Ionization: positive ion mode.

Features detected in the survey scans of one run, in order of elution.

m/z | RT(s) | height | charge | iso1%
634.165 | 245 | 3.0e4 | - | -
607.170 | 245 | 2.6e4 | - | -
626.562 | 245 | 2.5e4 | 1 | 57
774.948 | 245 | 2.3e4 | - | -
623.160 | 245 | 2.0e4 | - | -
774.698 | 245 | 1.8e4 | 2 | 99
516.150 | 245 | 1.7e4 | - | -
528.989 | 245 | 6.5e4 | 3 | 108
784.721 | 245 | 6.3e4 | - | -
783.981 | 245 | 5.4e4 | 2 | 82
627.185 | 245 | 5.4e4 | - | -
527.510 | 245 | 5.3e4 | - | -
629.997 | 245 | 5.1e4 | - | -
525.324 | 245 | 4.8e4 | 3 | 106
639.794 | 245 | 4.3e4 | - | -
615.777 | 245 | 4.3e4 | - | -
634.365 | 245 | 3.8e4 | - | -
526.320 | 245 | 3.7e4 | 3 | 58
522.647 | 245 | 3.7e4 | - | -
619.381 | 245 | 3.7e4 | - | -
524.667 | 245 | 3.6e4 | 3 | 65
529.818 | 245 | 3.5e4 | 3 | 112
787.203 | 245 | 3.4e4 | 2 | 68
526.149 | 245 | 3.3e4 | 3 | 89
787.459 | 245 | 3.3e4 | - | -
527.333 | 245 | 2.9e4 | 3 | 152
524.506 | 245 | 2.5e4 | 2 | 93
633.165 | 245 | 2.5e4 | - | -
785.222 | 245 | 2.4e4 | - | -
632.764 | 245 | 2.2e4 | - | -
636.366 | 245 | 1.9e4 | - | -
628.760 | 245 | 1.8e4 | - | -
533.303 | 245 | 1.8e4 | - | -
786.208 | 245 | 1.8e4 | - | -
628.961 | 245 | 1.6e4 | - | -
536.327 | 245 | 6.6e4 | 3 | 143
640.591 | 245 | 6.3e4 | - | -
795.724 | 245 | 6.1e4 | - | -
525.493 | 245 | 6.0e4 | - | -
529.987 | 245 | 5.2e4 | - | -
532.011 | 245 | 4.9e4 | - | -
537.324 | 245 | 4.9e4 | 3 | 67
795.972 | 245 | 4.0e4 | - | -
643.168 | 245 | 3.6e4 | - | -
641.368 | 245 | 3.5e4 | - | -
632.563 | 245 | 3.4e4 | - | -
632.162 | 245 | 3.1e4 | - | -
788.984 | 245 | 3.0e4 | - | -
520.654 | 245 | 3.0e4 | - | -
798.207 | 245 | 3.0e4 | - | -
798.462 | 245 | 2.8e4 | - | -
531.155 | 245 | 2.1e4 | - | -
796.965 | 245 | 2.1e4 | - | -
789.244 | 245 | 1.9e4 | - | -
644.594 | 246 | 6.6e4 | - | -
532.656 | 246 | 6.5e4 | 3 | 83
537.152 | 246 | 5.8e4 | 3 | 72
539.514 | 246 | 5.8e4 | - | -
805.992 | 246 | 5.7e4 | - | -
543.342 | 246 | 5.7e4 | - | -
533.658 | 246 | 5.6e4 | - | -
536.009 | 246 | 5.5e4 | - | -
534.840 | 246 | 5.5e4 | 3 | 64
636.794 | 246 | 5.4e4 | - | -
649.977 | 246 | 5.3e4 | - | -
806.731 | 246 | 5.2e4 | - | -
644.391 | 246 | 4.9e4 | - | -
536.157 | 246 | 4.4e4 | - | -
624.581 | 246 | 4.3e4 | - | -
806.482 | 246 | 4.3e4 | 2 | 111
640.969 | 246 | 4.1e4 | 1 | 54
636.992 | 246 | 4.1e4 | - | -
651.975 | 246 | 3.2e4 | - | -
809.468 | 246 | 3.0e4 | - | -
650.375 | 246 | 3.0e4 | - | -
540.659 | 246 | 2.9e4 | - | -
624.783 | 246 | 2.8e4 | - | -
645.370 | 246 | 2.8e4 | - | -
809.217 | 246 | 2.8e4 | - | -
651.774 | 246 | 2.6e4 | - | -
644.170 | 246 | 2.5e4 | - | -
641.570 | 246 | 2.4e4 | - | -
532.488 | 246 | 2.2e4 | - | -
640.767 | 246 | 1.9e4 | - | -
637.767 | 246 | 1.8e4 | - | -
546.845 | 246 | 5.2e4 | - | -
638.801 | 246 | 4.8e4 | - | -
645.596 | 246 | 4.7e4 | - | -
653.601 | 246 | 4.7e4 | - | -
542.665 | 246 | 4.6e4 | - | -
541.163 | 246 | 4.4e4 | - | -
660.785 | 246 | 4.2e4 | 1 | 67
657.403 | 246 | 3.9e4 | - | -
633.588 | 246 | 3.6e4 | - | -
658.583 | 246 | 3.6e4 | - | -
541.657 | 246 | 3.3e4 | - | -
652.810 | 246 | 3.0e4 | - | -
660.583 | 246 | 2.9e4 | - | -
553.174 | 246 | 2.7e4 | - | -
545.311 | 246 | 2.5e4 | - | -
